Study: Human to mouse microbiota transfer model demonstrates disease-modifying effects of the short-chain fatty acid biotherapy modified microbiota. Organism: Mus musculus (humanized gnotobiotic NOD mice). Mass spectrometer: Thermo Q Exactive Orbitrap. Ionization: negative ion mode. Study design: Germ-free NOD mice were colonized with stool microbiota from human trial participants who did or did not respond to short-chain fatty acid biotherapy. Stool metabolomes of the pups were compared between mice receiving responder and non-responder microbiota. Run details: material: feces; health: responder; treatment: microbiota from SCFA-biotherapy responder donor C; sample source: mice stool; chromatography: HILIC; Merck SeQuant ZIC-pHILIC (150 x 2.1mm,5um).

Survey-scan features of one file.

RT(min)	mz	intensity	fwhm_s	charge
8.02	554.1389	9.9e5	18	-
8.02	221.0124	8.0e5	14	-
8.02	236.0924	7.0e5	24	-
8.02	280.0949	6.5e5	19	-
8.02	320.1346	4.1e5	14	-
8.02	339.0716	3.9e5	25	-
8.02	297.5630	3.5e5	9	-
8.02	248.0566	3.0e5	12	-
8.04	829.1806	7.9e5	16	-
8.04	311.1039	6.6e5	22	-
8.04	379.0968	6.4e5	16	-
8.04	257.1143	3.6e5	45	-
8.04	185.0817	3.3e5	35	-
8.04	140.0716	3.2e5	20	-
8.04	327.0712	3.1e5	13	-
8.04	215.0662	3.0e5	12	-
8.04	116.9344	2.9e5	15	-
8.05	238.0352	1.9e6	14	-
8.05	610.2353	1.1e6	14	1
8.05	633.2934	1.0e6	29	-
8.05	291.1349	4.0e5	7	-
8.05	252.0252	3.7e5	10	-
8.05	215.1035	3.7e5	34	-
8.05	116.0503	3.1e5	11	-
8.07	144.0452	2.1e6	15	-
8.07	305.6143	7.3e5	22	-
8.07	595.1291	5.8e5	18	-
8.07	231.0769	3.7e5	24	-
8.07	274.0339	3.7e5	10	-
8.07	226.0622	3.1e5	17	-
8.07	210.0426	2.8e5	6	-
8.07	155.0712	2.6e5	5	-
8.08	311.0766	1.3e6	19	-
8.08	245.0122	5.3e5	17	-
8.08	193.0174	4.9e5	13	-
8.08	179.0825	2.7e5	9	-
8.08	219.0793	2.6e5	6	-
8.08	320.1134	2.6e5	8	-
8.10	190.0181	1.2e6	7	-
8.10	227.0761	1.0e6	24	-
8.10	131.0373	7.4e5	13	-
8.10	189.0448	7.1e5	5	-
8.10	633.7949	6.8e5	29	-
8.10	306.1170	4.7e5	6	-
8.10	282.0284	3.8e5	11	-
8.10	301.0366	3.4e5	23	-
8.10	232.0469	2.8e5	9	-
8.10	265.0713	2.7e5	5	-
8.11	217.1191	1.6e6	40	-
8.11	255.0879	1.6e6	23	-
8.11	190.0220	1.6e6	7	-
8.11	190.0691	1.5e6	14	-
8.11	230.0761	1.2e6	18	-
8.11	273.0977	6.9e5	35	-
8.11	152.9862	6.8e5	12	-
8.11	321.1452	4.4e5	19	-
8.11	318.1672	4.0e5	26	-
8.11	211.0975	3.5e5	11	-
8.11	177.0404	3.5e5	18	-
8.11	250.0830	3.0e5	15	-
8.11	804.4432	2.9e5	5	-
8.13	175.0247	1.3e6	16	-
8.13	675.3886	1.2e6	25	-
8.13	154.9807	5.8e5	54	-
8.13	251.0229	5.5e5	20	-
8.13	342.1187	4.9e5	28	-
8.13	339.1807	3.3e5	11	-
8.13	380.1343	3.2e5	25	-
8.13	172.0403	3.1e5	6	-
8.13	220.0618	2.8e5	21	-
8.13	131.0712	2.6e5	32	-
8.13	225.0071	2.2e5	19	-
8.14	184.1090	2.4e6	14	-
8.14	311.1244	2.2e6	30	-
8.14	190.0794	9.5e5	9	-
8.14	258.1446	7.0e5	51	-
8.14	190.0274	6.8e5	15	-
8.14	199.0720	5.7e5	38	-
8.14	351.1811	4.1e5	21	-
8.14	205.0350	3.7e5	14	-
8.14	375.1552	3.4e5	9	-
8.16	242.0667	2.1e6	24	-
8.16	225.0598	1.6e6	23	-
8.16	265.0924	9.8e5	20	-
8.16	258.0625	9.7e5	15	-
8.16	111.0199	7.7e5	12	-
8.16	226.1082	3.7e5	42	-
8.16	207.0506	3.6e5	14	-
8.16	275.0921	2.8e5	14	-
8.16	118.0297	2.6e5	7	-
8.16	209.0819	2.5e5	15	-
8.16	317.1147	2.5e5	7	-
8.17	206.0126	1.8e6	15	-
8.17	210.0882	1.5e6	15	-
8.17	281.1135	3.3e5	15	-
8.17	384.1298	3.2e5	58	-
8.17	314.0879	3.0e5	9	-
8.17	371.0972	3.0e5	11	-
8.17	293.1145	2.6e5	10	-
8.19	227.0672	1.2e6	24	-
8.19	139.0035	1.0e6	36	-
8.19	162.0558	8.2e5	15	-
8.19	260.0770	4.7e5	29	-
8.19	248.0925	3.0e5	5	-
8.20	166.0534	9.4e5	14	-
8.20	237.0989	8.8e5	17	-
8.20	197.0644	6.8e5	16	-
8.20	676.3909	6.2e5	24	-
8.20	218.0128	5.7e5	13	-
8.20	247.0610	4.7e5	16	-
8.20	174.0487	4.5e5	14	-
8.20	312.1272	4.3e5	23	-
8.20	437.1563	3.7e5	36	-
8.20	359.1456	3.3e5	62	-
8.20	353.1346	3.3e5	17	-
8.20	225.1134	2.9e5	13	-
8.20	599.1506	2.8e5	13	-
8.20	187.0802	2.2e5	9	-
8.22	114.0685	1.3e6	35	-
8.22	180.0300	4.2e5	15	-
8.22	405.2020	3.9e5	10	-
8.22	373.1121	3.3e5	16	-
8.22	109.0293	3.3e5	17	-
8.22	123.0323	3.0e5	10	-
8.22	286.1291	2.8e5	15	-
8.22	728.1491	2.4e5	4	-
8.22	220.0280	2.3e5	11	-
8.23	381.1912	5.9e5	37	-
8.23	376.1513	3.5e5	16	-
8.23	211.0278	2.9e5	5	-
8.23	177.0777	2.8e5	11	-
8.25	258.9609	8.3e5	14	-
8.25	258.0440	4.5e5	15	-
8.25	162.0229	4.0e5	19	-
8.25	282.0617	3.6e5	17	-
8.25	428.0850	3.1e5	8	-
8.25	240.0508	3.0e5	5	-
8.25	267.0179	3.0e5	16	-
8.26	379.1759	5.2e5	29	-
8.26	108.0453	3.8e5	21	-
8.26	116.9343	2.5e5	5	-
8.28	176.0750	2.6e6	15	-
8.28	125.8997	7.3e5	143	-
8.28	439.1712	6.3e5	44	-
8.28	163.0069	6.0e5	14	-
8.28	163.0499	5.9e5	17	-
8.28	152.0716	5.5e5	15	-
8.28	168.0301	4.6e5	28	-
8.28	421.1609	3.2e5	45	-
8.28	161.0711	3.1e5	6	-
8.28	152.0352	3.0e5	32	-
8.28	215.0925	2.5e5	29	-
8.28	374.1800	2.4e5	5	-
8.29	400.0833	3.6e5	27	-
8.29	127.0035	3.3e5	13	-
8.29	301.1408	2.7e5	6	-
8.29	212.0758	2.5e5	10	-
8.31	145.0141	2.3e6	15	-
8.31	260.9589	8.4e5	13	-
8.31	222.1246	5.9e5	24	-
8.31	161.0313	4.0e5	11	-
8.31	233.1030	3.8e5	59	-
8.31	205.0174	3.5e5	18	-
8.31	306.1185	3.2e5	11	-
8.32	349.1612	3.5e5	29	-
8.32	136.0402	3.3e5	12	-
8.32	239.0922	3.1e5	15	-
8.32	298.0913	3.1e5	9	-
8.32	280.1188	3.0e5	29	-
8.32	134.0471	2.7e5	17	-
8.32	316.1037	2.5e5	9	-
8.32	237.0768	2.3e5	12	-
8.34	276.1098	6.5e5	16	-
8.34	350.1837	5.8e5	15	-
8.34	517.1342	4.7e5	27	-
8.34	126.0671	3.6e5	14	-
8.34	185.0091	3.1e5	13	-
8.34	309.1091	2.7e5	6	-
8.34	294.0622	2.7e5	7	-
8.34	306.0969	2.6e5	13	-
8.34	226.0177	2.6e5	10	-
8.34	243.1068	2.2e5	17	-
8.34	293.1144	2.2e5	5	-
8.35	141.0192	9.2e5	16	-
8.35	579.1344	8.2e5	22	-
8.35	271.0941	5.3e5	18	-
8.35	247.0280	4.6e5	33	-
8.35	303.1449	3.1e5	79	-
8.35	327.0713	2.9e5	17	-
8.37	197.0564	5.3e5	63	-
8.37	378.1787	3.4e5	16	-
8.37	125.0355	3.2e5	24	-
8.37	323.1235	3.1e5	17	-
8.37	293.0666	3.0e5	34	-
8.37	113.0606	2.7e5	18	-
8.37	370.1139	2.5e5	47	-
8.38	155.0713	4.8e5	36	-
8.38	236.0231	2.9e5	15	-
8.38	285.1338	2.6e5	13	-
8.40	103.0399	9.2e5	23	-
